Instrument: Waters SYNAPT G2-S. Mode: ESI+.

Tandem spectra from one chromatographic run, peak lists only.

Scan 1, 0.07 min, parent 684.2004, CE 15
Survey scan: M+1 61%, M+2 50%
+++ [above 50% of base peak]: 341.0178
++ [15-50%]: 147.0650; 207.0331; 221.0844; 266.9984; 281.0504; 324.9847; 342.0171; 343.0156; 355.0684; 429.0866
+ [below 15%]: 208.0318; 222.0840; 356.0715; 385.9115; 400.9852; 430.0809; 684.2014

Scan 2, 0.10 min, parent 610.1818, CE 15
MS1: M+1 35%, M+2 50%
+++ [above 50% of base peak]: 221.0850; 267.0000; 355.0692
++ [15-50%]: 147.0659; 266.9930; 281.0511; 356.0682
+ [below 15%]: 222.0846; 250.9667; 267.9953; 268.9958; 282.0488; 326.9676; 357.0665; 400.9789; 400.9865; 489.0568; 610.1805

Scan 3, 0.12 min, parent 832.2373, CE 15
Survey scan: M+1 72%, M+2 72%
+++ [above 50% of base peak]: 221.0839; 281.0505; 355.0683
++ [15-50%]: 147.0659; 207.0319; 266.9995; 282.0501; 283.0464; 342.0187; 356.0677; 357.0654
+ [below 15%]: 222.0823; 326.9658; 341.0142; 357.0727; 415.0254; 503.1079; 832.2296

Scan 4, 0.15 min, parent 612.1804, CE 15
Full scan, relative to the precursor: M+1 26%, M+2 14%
+++ [above 50% of base peak]: 266.9984; 267.9995; 282.0490; 355.0676; 356.0685; 357.0671
++ [15-50%]: 112.8951; 148.0655; 221.0802; 221.0842; 222.0844; 223.0791; 250.9698; 268.9994; 281.0500; 355.0750; 401.9822; 538.8657

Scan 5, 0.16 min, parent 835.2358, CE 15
+++ [above 50% of base peak]: 207.0301; 221.0832; 281.0500; 283.0493; 355.0651
++ [15-50%]: 112.8948; 147.0636; 266.9926; 266.9992; 282.0465; 355.0729; 356.0701; 357.0652; 357.0740; 358.0722; 415.0381; 417.0319; 835.2296

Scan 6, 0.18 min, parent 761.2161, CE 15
+++ [above 50% of base peak]: 147.0645; 281.0475
++ [15-50%]: 221.0825; 282.0538; 283.0479; 283.0573; 328.9592; 341.0083; 342.0153; 343.0128; 415.0312; 505.1045; 761.2245
+ [below 15%]: 209.0319; 355.0668; 431.0826; 431.0949; 742.2307

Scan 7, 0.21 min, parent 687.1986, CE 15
+++ [above 50% of base peak]: 147.0661; 207.0310; 267.0031; 281.0491; 341.0169; 343.0105; 343.0187; 402.9846; 429.0882; 431.0893
++ [15-50%]: 112.8954; 223.0809; 223.0882; 268.0034; 342.0154; 344.0202; 357.0693; 403.9778

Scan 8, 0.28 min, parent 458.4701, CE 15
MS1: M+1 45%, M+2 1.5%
+++ [above 50% of base peak]: 366.4101; 458.4686
++ [15-50%]: 212.2405
+ [below 15%]: 144.9273; 147.0663; 207.0361; 212.2330; 230.2492; 231.2432; 281.0550; 344.8610; 367.1007; 367.4239; 368.4180; 400.2848; 401.8581; 441.2735; 445.2674

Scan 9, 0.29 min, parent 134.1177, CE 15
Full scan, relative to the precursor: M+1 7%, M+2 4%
+++ [above 50% of base peak]: 132.0604; 134.1182

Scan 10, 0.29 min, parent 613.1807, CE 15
+++ [above 50% of base peak]: 112.8965; 357.0681
++ [15-50%]: 147.0657; 149.0468; 223.0806; 266.9981; 268.0006; 268.9985; 282.0541; 283.0491; 284.0494; 355.0693; 356.0649; 358.0619; 358.0698; 597.3386
+ [below 15%]: 320.9041; 370.0755

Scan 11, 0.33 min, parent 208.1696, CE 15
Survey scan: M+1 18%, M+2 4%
+++ [above 50% of base peak]: 192.1391; 193.1447; 208.1687
++ [15-50%]: 176.1062; 177.1163; 178.1207
+ [below 15%]: 124.1141; 136.0763; 137.0819; 152.1042; 153.1407; 162.0851; 162.0915; 163.0995; 178.1255; 178.1350; 179.1294; 194.1535

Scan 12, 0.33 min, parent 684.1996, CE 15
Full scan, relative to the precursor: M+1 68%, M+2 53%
+++ [above 50% of base peak]: 341.0172
++ [15-50%]: 147.0659; 207.0320; 221.0837; 266.9989; 281.0503; 324.9842; 342.0138; 342.0213; 343.0130; 355.0672; 429.0879
+ [below 15%]: 355.0763; 356.0699; 400.9815; 430.0836; 431.0877; 684.1946

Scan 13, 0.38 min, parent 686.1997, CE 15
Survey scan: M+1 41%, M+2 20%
+++ [above 50% of base peak]: 147.0663; 207.0317; 221.0867; 223.0795; 268.0000; 281.0498; 283.0449; 341.0155; 341.0228; 342.0147; 342.0218; 343.0111; 430.0894; 431.0865
++ [15-50%]: 266.9953; 326.9865; 341.0089; 344.0163

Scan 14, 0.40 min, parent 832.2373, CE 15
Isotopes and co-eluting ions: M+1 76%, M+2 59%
+++ [above 50% of base peak]: 266.9988; 281.0502; 355.0684
++ [15-50%]: 147.0659; 207.0296; 221.0843; 282.0478; 341.0152; 356.0688; 400.9800; 416.0380; 832.2424
+ [below 15%]: 282.0542; 283.0474; 343.0149; 357.0693; 415.0330; 415.0424

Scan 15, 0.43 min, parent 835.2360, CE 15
+++ [above 50% of base peak]: 221.0854; 281.0524; 282.0571; 355.0699; 357.0634
++ [15-50%]: 222.0850; 223.0811; 266.9978; 268.9964; 283.0463; 341.0253; 343.0146; 356.0673; 356.0751; 358.0688; 402.9769; 505.1031; 835.2336

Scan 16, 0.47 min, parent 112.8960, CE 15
+++ [above 50% of base peak]: 112.2179

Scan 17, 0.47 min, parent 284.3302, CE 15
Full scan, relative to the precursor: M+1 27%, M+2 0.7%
+++ [above 50% of base peak]: 284.3298
+ [below 15%]: 124.0379; 178.9658; 178.9765; 184.8295; 187.0845; 196.0778; 223.0713; 244.1138; 252.9459; 252.9668; 254.2885; 265.0170; 266.9960; 268.1806; 268.3008; 270.7615; 270.8262

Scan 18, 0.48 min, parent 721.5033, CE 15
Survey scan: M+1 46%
+++ [above 50% of base peak]: 571.0973; 721.4930
++ [15-50%]: 112.8925; 112.8972; 114.8913; 191.1196; 218.9991; 223.0250; 229.1218; 236.1518; 264.2280; 268.0066; 298.8136; 451.1567; 521.1472; 522.1271; 529.9619; 700.4890

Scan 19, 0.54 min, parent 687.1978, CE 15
+++ [above 50% of base peak]: 209.0277; 341.0127; 342.0154; 343.0162; 431.0829
++ [15-50%]: 207.0327; 222.0868; 266.9987; 267.9980; 268.9971; 281.0502; 341.0214; 344.0161; 355.0707; 357.0634; 402.9818; 432.9280; 493.4201

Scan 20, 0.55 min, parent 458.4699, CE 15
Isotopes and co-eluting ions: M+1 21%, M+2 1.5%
+++ [above 50% of base peak]: 366.4061; 458.4682
++ [15-50%]: 198.2226; 212.2357; 366.4141; 367.4127
+ [below 15%]: 104.9931; 176.8726; 184.0848; 193.0086; 198.2189; 211.9589; 281.2632; 360.3120; 367.4026; 385.9623; 397.8775; 399.3083

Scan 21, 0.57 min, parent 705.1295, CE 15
+++ [above 50% of base peak]: 231.9520; 705.1295
++ [15-50%]: 111.0828; 112.8962; 124.9971; 209.0080; 255.2327; 314.2811; 325.9839; 436.0096; 448.2565; 460.7957; 491.0863; 549.4833; 594.2575; 604.9957; 653.7062; 703.3939

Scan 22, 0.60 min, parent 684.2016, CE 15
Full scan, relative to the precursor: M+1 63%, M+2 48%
+++ [above 50% of base peak]: 341.0171
++ [15-50%]: 147.0656; 207.0314; 221.0833; 267.0000; 342.0168; 343.0150; 355.0680; 429.0873; 430.0879
+ [below 15%]: 208.0339; 281.0466; 281.0542; 324.9875; 356.0672; 400.9848; 431.0856; 684.1981

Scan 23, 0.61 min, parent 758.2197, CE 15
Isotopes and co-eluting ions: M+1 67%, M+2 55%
+++ [above 50% of base peak]: 281.0500
++ [15-50%]: 147.0649; 221.0843; 282.0511; 341.0177; 355.0697
+ [below 15%]: 207.0330; 222.0836; 266.9955; 283.0475; 326.9646; 342.0197; 355.0628; 415.0364; 429.0870; 503.1038; 505.1084; 758.2225

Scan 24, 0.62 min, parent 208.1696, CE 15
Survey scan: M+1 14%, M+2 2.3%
+++ [above 50% of base peak]: 192.1376; 208.1694
++ [15-50%]: 176.1078; 178.1239; 193.1439
+ [below 15%]: 147.0690; 148.0760; 149.0846; 150.0949; 162.0912; 163.0999; 165.1100; 176.1019; 177.1131; 177.1179; 179.1272; 193.1514; 194.1470

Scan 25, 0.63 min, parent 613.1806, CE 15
+++ [above 50% of base peak]: 283.0500; 357.0662
++ [15-50%]: 112.8946; 112.8990; 221.0833; 223.0817; 267.0005; 267.9985; 268.9923; 268.9996; 281.0533; 355.0679; 356.0710; 357.0582; 358.0680; 402.9806; 403.9817
+ [below 15%]: 255.2280

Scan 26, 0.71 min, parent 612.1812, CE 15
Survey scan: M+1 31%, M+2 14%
+++ [above 50% of base peak]: 221.0846; 266.9992; 268.0013; 355.0689; 357.0677
++ [15-50%]: 147.0665; 149.0430; 222.0869; 266.9937; 269.0017; 281.0518; 282.0531; 328.9661; 356.0643; 356.0749; 358.0648; 401.9891; 403.9827

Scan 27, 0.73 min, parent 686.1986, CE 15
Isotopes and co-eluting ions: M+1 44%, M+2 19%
+++ [above 50% of base peak]: 341.0190; 342.0177; 343.0145; 356.0713; 430.0866
++ [15-50%]: 207.0317; 208.0313; 209.0281; 221.0874; 222.0851; 223.0808; 267.9985; 281.0525; 341.0105; 355.0720; 429.0865; 431.0846; 686.2078

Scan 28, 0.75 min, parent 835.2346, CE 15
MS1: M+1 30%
+++ [above 50% of base peak]: 281.0498; 355.0716; 356.0694; 357.0669
++ [15-50%]: 147.0672; 207.0324; 221.0827; 221.0877; 266.9958; 282.0549; 283.0431; 283.0498; 358.0655
+ [below 15%]: 223.0846; 268.9949; 341.0186; 506.1027; 810.5995

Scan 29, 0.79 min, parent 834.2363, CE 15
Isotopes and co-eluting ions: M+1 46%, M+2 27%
+++ [above 50% of base peak]: 221.0825; 281.0505; 355.0678; 356.0685; 357.0659
++ [15-50%]: 147.0641; 147.0684; 148.0685; 207.0331; 267.0005; 282.0504; 283.0497; 341.0193; 342.0191; 355.0770; 356.0748; 358.0645; 834.2318

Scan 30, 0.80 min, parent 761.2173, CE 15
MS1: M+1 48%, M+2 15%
+++ [above 50% of base peak]: 221.0826; 281.0474; 281.0537; 282.0501; 283.0485; 284.0467
++ [15-50%]: 207.0341; 208.0324; 221.0876; 267.0015; 267.9989; 327.9684; 328.9653; 341.0132; 342.0126; 343.0194; 357.0663; 431.0875

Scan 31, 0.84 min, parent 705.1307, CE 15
+++ [above 50% of base peak]: 705.1310
+ [below 15%]: 114.8937; 133.1023; 182.0882; 213.8471; 236.8869; 292.1790; 360.3231; 420.0339; 435.5208; 439.3142; 439.3264; 442.3484; 479.5390; 499.1604; 518.8693; 573.0721; 638.0839

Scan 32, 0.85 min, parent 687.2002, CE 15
+++ [above 50% of base peak]: 207.0308; 221.0877; 341.0143; 342.0194; 343.0141
++ [15-50%]: 147.0662; 221.0793; 223.0817; 266.9992; 268.9937; 269.9913; 325.9847; 356.0656; 356.0739; 400.9879; 429.0880; 431.0819; 433.0835

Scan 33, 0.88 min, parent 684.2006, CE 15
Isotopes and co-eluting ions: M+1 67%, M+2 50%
+++ [above 50% of base peak]: 341.0169
++ [15-50%]: 147.0673; 207.0321; 221.0838; 266.9990; 281.0503; 342.0145; 355.0698; 429.0872; 430.0899
+ [below 15%]: 149.0458; 324.9858; 343.0108; 343.0202; 356.0664; 357.0680; 431.0804; 684.1932

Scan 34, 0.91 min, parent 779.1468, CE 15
+++ [above 50% of base peak]: 779.1445
+ [below 15%]: 227.1346; 288.2206; 299.2557; 329.0420; 375.2913; 414.8372; 420.2823; 446.6761; 490.3213; 492.4052; 509.4507; 549.2939; 566.5903; 678.2224; 685.3526; 717.4781; 763.7288

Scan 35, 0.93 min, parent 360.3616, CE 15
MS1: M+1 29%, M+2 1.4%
+++ [above 50% of base peak]: 360.3603
++ [15-50%]: 268.2966; 268.3031
+ [below 15%]: 111.0454; 112.8968; 149.0218; 172.8961; 179.1555; 194.9303; 215.0910; 219.9492; 221.2693; 232.9499; 240.2687; 258.2116; 269.3014; 310.9066; 328.3959

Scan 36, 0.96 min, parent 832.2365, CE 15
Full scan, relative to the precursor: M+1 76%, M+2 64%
+++ [above 50% of base peak]: 221.0843; 281.0509; 355.0682
++ [15-50%]: 147.0668; 207.0315; 266.9973; 341.0169; 356.0681; 357.0694; 415.0355
+ [below 15%]: 222.0840; 282.0469; 282.0558; 324.9853; 326.9655; 342.0161; 429.0833; 832.2347

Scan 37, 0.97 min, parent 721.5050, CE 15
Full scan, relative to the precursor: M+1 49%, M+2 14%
+++ [above 50% of base peak]: 114.8912; 140.1075; 475.5378; 700.2964
++ [15-50%]: 112.8956; 292.8333; 429.0971; 433.2263; 433.9312; 472.4695; 484.4061; 519.2697; 619.3950; 665.3187; 677.1442; 702.9291; 707.8526; 721.4955

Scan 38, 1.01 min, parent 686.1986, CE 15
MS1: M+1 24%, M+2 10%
+++ [above 50% of base peak]: 341.0172; 343.0127
++ [15-50%]: 147.0648; 207.0321; 208.0322; 221.0837; 266.9984; 267.9992; 281.0495; 282.0498; 342.0198; 356.0694; 357.0690; 381.3687; 429.0827; 430.0850; 430.0929; 431.0818

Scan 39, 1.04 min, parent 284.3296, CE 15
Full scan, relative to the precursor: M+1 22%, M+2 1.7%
+++ [above 50% of base peak]: 284.3300
+ [below 15%]: 139.9147; 153.0364; 157.0937; 162.0900; 166.0910; 168.0039; 168.0974; 174.1062; 174.1349; 189.0880; 192.1233; 227.0631; 240.2359; 241.1488; 252.9613; 266.0255; 268.9853

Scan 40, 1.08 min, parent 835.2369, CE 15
+++ [above 50% of base peak]: 281.0488; 283.0488; 355.0683; 357.0680
++ [15-50%]: 147.0649; 221.0842; 222.0849; 282.0527; 284.0437; 341.0198; 342.0160; 356.0728
+ [below 15%]: 223.0847; 266.9982; 268.0032; 326.9667; 341.0121; 835.2281

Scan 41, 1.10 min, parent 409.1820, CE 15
+++ [above 50% of base peak]: 112.8949; 120.0811; 139.9106; 149.0767; 162.1271; 188.1077; 215.9003; 236.8627; 259.1124; 273.2365; 274.2473; 382.2987; 384.3614; 395.2585
++ [15-50%]: 229.0621; 239.9315; 311.7269; 377.9671

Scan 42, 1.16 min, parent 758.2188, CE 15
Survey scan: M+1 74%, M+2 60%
+++ [above 50% of base peak]: 281.0499
++ [15-50%]: 147.0658; 207.0329; 221.0836; 282.0497; 341.0165; 415.0358; 429.0873
+ [below 15%]: 207.0284; 267.0006; 283.0495; 326.9659; 326.9722; 342.0232; 355.0690; 356.0695; 503.1048; 504.1070

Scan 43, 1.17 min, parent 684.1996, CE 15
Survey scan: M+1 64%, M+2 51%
+++ [above 50% of base peak]: 341.0175; 429.0887
++ [15-50%]: 207.0311; 207.0356; 221.0844; 266.9975; 281.0497; 342.0191; 343.0128; 355.0671
+ [below 15%]: 147.0644; 149.0440; 222.0852; 324.9870; 400.9795; 430.0830; 430.0933; 684.1979

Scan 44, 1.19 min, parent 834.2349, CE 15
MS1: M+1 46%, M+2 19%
+++ [above 50% of base peak]: 281.0494; 355.0680; 356.0680
++ [15-50%]: 147.0660; 221.0842; 222.0807; 223.0838; 266.9964; 282.0497; 283.0497; 355.0769; 357.0645
+ [below 15%]: 207.0309; 267.9965; 283.0438; 342.0218; 358.0648; 429.0926

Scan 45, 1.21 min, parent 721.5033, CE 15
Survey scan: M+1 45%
+++ [above 50% of base peak]: 721.4970; 721.5107
++ [15-50%]: 496.4767
+ [below 15%]: 112.8951; 287.1751; 340.3213; 392.8969; 398.7778; 495.2605; 495.2790; 587.5293; 591.4835; 626.3318; 630.8601; 658.2595; 663.4680; 664.4521; 677.5878

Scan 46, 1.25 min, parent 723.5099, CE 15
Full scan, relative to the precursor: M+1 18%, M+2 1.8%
+++ [above 50% of base peak]: 685.4331
++ [15-50%]: 340.3202
+ [below 15%]: 123.1178; 283.2591; 302.1927; 686.4275; 686.4440

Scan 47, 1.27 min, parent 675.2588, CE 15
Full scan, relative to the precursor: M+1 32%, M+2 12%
+++ [above 50% of base peak]: 675.2583
+ [below 15%]: 112.8956; 267.1242; 322.0089; 337.0247; 512.2779; 525.1719; 525.1850; 581.2378; 581.2521; 582.2386; 637.2995; 637.3200; 638.2935; 638.3056

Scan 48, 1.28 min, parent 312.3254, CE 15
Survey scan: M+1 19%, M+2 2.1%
+++ [above 50% of base peak]: 312.3253
+ [below 15%]: 102.0923; 116.1074; 130.1213

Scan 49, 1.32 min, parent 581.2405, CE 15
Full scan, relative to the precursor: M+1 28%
+++ [above 50% of base peak]: 337.0217; 525.1727; 581.2338; 581.2460
++ [15-50%]: 109.0678; 112.8955; 239.0479; 274.0001; 311.2979; 393.0916; 431.1213; 444.3157; 469.1225; 523.2395; 525.1891
+ [below 15%]: 375.1458; 385.4280; 527.1931

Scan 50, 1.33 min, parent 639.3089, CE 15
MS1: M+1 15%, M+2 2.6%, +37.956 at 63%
+++ [above 50% of base peak]: 283.2614; 582.2465
++ [15-50%]: 337.0246; 338.0238; 393.0874; 470.1183; 525.1800; 526.1817; 526.1939; 527.1870; 581.2358; 582.2289; 583.2391; 583.2550; 639.3064
+ [below 15%]: 157.1016; 181.0332; 339.0282

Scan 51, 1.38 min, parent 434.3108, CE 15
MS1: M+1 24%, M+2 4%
+++ [above 50% of base peak]: 119.0846; 185.1329; 226.1331; 318.2492; 376.2580; 411.2937
++ [15-50%]: 117.0731; 167.9926; 171.1010; 189.1652; 191.1847; 193.1711; 194.1115; 195.1213; 212.1067; 244.1252; 319.1797; 377.2603

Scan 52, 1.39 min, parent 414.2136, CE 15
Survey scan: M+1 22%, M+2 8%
+++ [above 50% of base peak]: 414.2142
++ [15-50%]: 119.0862; 326.9662
+ [below 15%]: 116.0561; 117.0727; 120.0896; 129.0919; 138.0381; 179.1071; 192.1356; 255.1807; 259.1231; 270.8736; 289.1504; 315.0010; 326.9559; 332.2584; 370.2156

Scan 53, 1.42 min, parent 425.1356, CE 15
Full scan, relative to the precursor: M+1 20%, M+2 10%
+++ [above 50% of base peak]: 425.1350
++ [15-50%]: 167.9953; 355.8137
+ [below 15%]: 116.0315; 147.1033; 181.0843; 217.1876; 251.8699; 275.8059; 303.8973; 324.3204; 337.7480; 369.1485; 382.2999; 384.9537; 388.2705; 392.3195; 399.8888

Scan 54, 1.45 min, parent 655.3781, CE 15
+++ [above 50% of base peak]: 655.3743
++ [15-50%]: 112.8979; 227.0461; 313.1176; 431.0586; 597.7278
+ [below 15%]: 114.8931; 147.1187; 337.0280; 470.1201; 526.1873; 543.1918; 581.2402; 582.2478; 599.2450; 636.4896; 638.2985; 639.2761

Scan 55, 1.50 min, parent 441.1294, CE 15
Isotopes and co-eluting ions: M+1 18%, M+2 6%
+++ [above 50% of base peak]: 176.9015; 249.1644; 306.6893; 311.2914; 338.2231; 350.6831; 391.1643; 396.7120; 400.1768; 414.2331; 441.1332
++ [15-50%]: 157.1019; 166.0538; 170.1556; 222.8109; 318.8438; 324.2168; 376.1291

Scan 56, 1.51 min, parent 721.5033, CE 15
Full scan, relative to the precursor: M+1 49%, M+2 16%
+++ [above 50% of base peak]: 721.4959
++ [15-50%]: 110.0606; 112.8978; 154.1009; 160.9030; 184.1731; 212.1629; 335.9357; 341.2329; 390.0995; 579.3086; 591.0250; 605.4094; 607.3942; 643.1231; 652.8015; 693.4716; 699.1420

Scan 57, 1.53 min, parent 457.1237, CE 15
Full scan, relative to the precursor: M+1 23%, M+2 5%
+++ [above 50% of base peak]: 212.2413; 366.4065; 366.4176; 367.4157
++ [15-50%]: 105.0701; 125.0854; 198.0515; 198.2235; 199.2224; 212.2319; 213.2431; 301.2477; 335.1702; 354.2525; 401.2281; 402.2768; 431.3175; 442.3534

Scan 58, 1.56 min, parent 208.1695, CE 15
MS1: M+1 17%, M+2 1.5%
+++ [above 50% of base peak]: 192.1375; 193.1450; 208.1697
++ [15-50%]: 178.1220
+ [below 15%]: 110.0839; 123.0686; 148.0730; 148.0773; 151.0986; 162.0910; 163.0960; 165.1152; 176.1071; 177.1142; 179.1251; 193.1690; 194.1482; 194.1761

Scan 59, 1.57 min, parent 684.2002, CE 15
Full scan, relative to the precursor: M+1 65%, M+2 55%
+++ [above 50% of base peak]: 221.0843; 341.0174; 429.0880
++ [15-50%]: 147.0634; 207.0312; 208.0316; 266.9996; 281.0493; 342.0154; 343.0155; 355.0683; 430.0889
+ [below 15%]: 147.0682; 222.0840; 225.0426; 356.0699; 684.1937; 684.2092

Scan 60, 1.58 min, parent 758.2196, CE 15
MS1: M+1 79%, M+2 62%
+++ [above 50% of base peak]: 281.0505
++ [15-50%]: 147.0664; 207.0321; 221.0840; 341.0167; 355.0692; 415.0354
+ [below 15%]: 266.9979; 282.0474; 282.0539; 283.0457; 326.9630; 342.0143; 342.0220; 429.0877; 503.1034; 505.1040; 758.2169

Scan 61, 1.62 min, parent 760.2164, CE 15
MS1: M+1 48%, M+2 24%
+++ [above 50% of base peak]: 281.0518; 283.0491
++ [15-50%]: 147.0659; 207.0321; 221.0847; 223.0802; 266.9977; 282.0511; 341.0164; 342.0177; 343.0182
+ [below 15%]: 221.0795; 222.0843; 341.0233; 355.0730; 416.0367; 429.0858; 760.2127

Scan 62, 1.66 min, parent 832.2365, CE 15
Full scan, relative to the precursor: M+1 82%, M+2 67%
+++ [above 50% of base peak]: 221.0853; 281.0502; 355.0682
++ [15-50%]: 222.0830; 266.9996; 282.0516; 326.9675; 341.0162; 355.0760; 356.0706; 357.0678; 832.2427
+ [below 15%]: 147.0642; 207.0315; 266.9928; 400.9843; 415.0352; 429.0896

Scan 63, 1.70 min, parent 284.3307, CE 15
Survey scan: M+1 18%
+++ [above 50% of base peak]: 284.3306
+ [below 15%]: 240.2326

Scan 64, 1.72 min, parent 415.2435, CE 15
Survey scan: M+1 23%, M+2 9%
+++ [above 50% of base peak]: 135.0052; 139.0575; 326.9618
++ [15-50%]: 109.1038; 135.0001; 136.9988; 159.1203; 231.1166; 282.2763; 283.0847; 297.2796; 298.2764; 311.2064; 327.9612; 327.9722; 349.2963; 362.9294; 400.9918

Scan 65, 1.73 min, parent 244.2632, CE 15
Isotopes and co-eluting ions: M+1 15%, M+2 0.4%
+++ [above 50% of base peak]: 100.0757; 120.0669; 143.0731; 143.0835; 144.0656; 150.1032; 189.0205; 190.9972; 202.0732; 207.0327; 218.0785; 220.1665; 225.0397; 228.2283; 231.1706; 231.7627; 238.0747
++ [15-50%]: 177.1381

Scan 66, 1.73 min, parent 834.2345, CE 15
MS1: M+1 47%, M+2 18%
+++ [above 50% of base peak]: 281.0495; 355.0678
++ [15-50%]: 147.0657; 207.0327; 221.0856; 266.9942; 282.0519; 283.0445; 283.0553; 341.0203; 356.0662; 356.0759; 357.0666
+ [below 15%]: 184.0730; 267.9931; 281.0568; 401.9875; 429.0885

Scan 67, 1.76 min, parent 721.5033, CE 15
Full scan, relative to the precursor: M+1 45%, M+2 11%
+++ [above 50% of base peak]: 111.9107; 577.1838; 595.2911
++ [15-50%]: 114.8936; 225.1157; 294.7336; 327.9817; 341.2340; 345.2410; 461.5584; 505.4727; 539.7231; 543.8334; 561.2402; 567.3250; 611.1348; 645.8220; 721.5101

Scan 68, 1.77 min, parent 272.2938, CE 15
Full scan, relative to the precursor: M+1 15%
+++ [above 50% of base peak]: 141.9747; 175.1358; 254.2874
++ [15-50%]: 110.0589; 123.0670; 128.0584; 145.8384; 152.8982; 157.0731; 174.1264; 178.1320; 204.1101; 213.1568; 221.8567; 256.1697; 258.1143; 260.2284; 272.2966

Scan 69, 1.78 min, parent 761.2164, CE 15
+++ [above 50% of base peak]: 147.0647; 281.0461; 281.0553; 283.0506; 342.0161
++ [15-50%]: 207.0297; 222.0837; 266.9950; 282.0456; 282.0544; 283.0415; 284.0483; 327.9654; 328.9680; 341.0154; 343.0152; 344.0107; 429.0950

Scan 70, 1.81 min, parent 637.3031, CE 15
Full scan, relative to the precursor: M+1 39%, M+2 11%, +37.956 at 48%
+++ [above 50% of base peak]: 337.0247; 525.1775; 581.2422
++ [15-50%]: 147.1147; 283.2663; 393.0836; 393.0921; 582.2399; 637.3022
+ [below 15%]: 147.1191; 207.1060; 227.0519; 239.0467; 283.2571; 338.0283; 453.0850; 526.1791; 583.2465

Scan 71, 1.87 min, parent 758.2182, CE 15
+++ [above 50% of base peak]: 184.0730; 281.0509
++ [15-50%]: 147.0656; 221.0841; 326.9677; 341.0177; 342.0162; 355.0714
+ [below 15%]: 207.0298; 282.0482; 326.9586; 343.0170; 415.0349; 416.0380; 429.0896; 503.1016; 758.2139; 758.2269

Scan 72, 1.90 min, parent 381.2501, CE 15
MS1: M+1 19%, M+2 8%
+++ [above 50% of base peak]: 109.0776; 153.2007; 184.1733; 190.1115; 223.7401; 241.2399; 261.9076; 270.3146; 270.8504; 286.8574; 298.0415; 298.3037; 308.8920; 310.1891; 315.3839; 318.2004; 381.2533
++ [15-50%]: 151.1910

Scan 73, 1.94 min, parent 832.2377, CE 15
+++ [above 50% of base peak]: 281.0513; 355.0680
++ [15-50%]: 101.0154; 207.0312; 221.0842; 222.0840; 266.9961; 282.0516; 341.0182; 356.0713
+ [below 15%]: 147.0679; 268.9958; 283.0521; 342.0207; 400.9829; 415.0345; 429.0855; 832.2372

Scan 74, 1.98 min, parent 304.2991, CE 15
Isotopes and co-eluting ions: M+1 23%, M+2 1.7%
+++ [above 50% of base peak]: 212.2383; 304.2970
+ [below 15%]: 110.0987; 114.0924; 132.1533; 133.0729; 161.0963; 162.0406; 167.9586; 205.0668; 205.1323; 213.2402; 214.2431; 239.2176; 250.9607; 252.8256; 270.3219; 290.1786
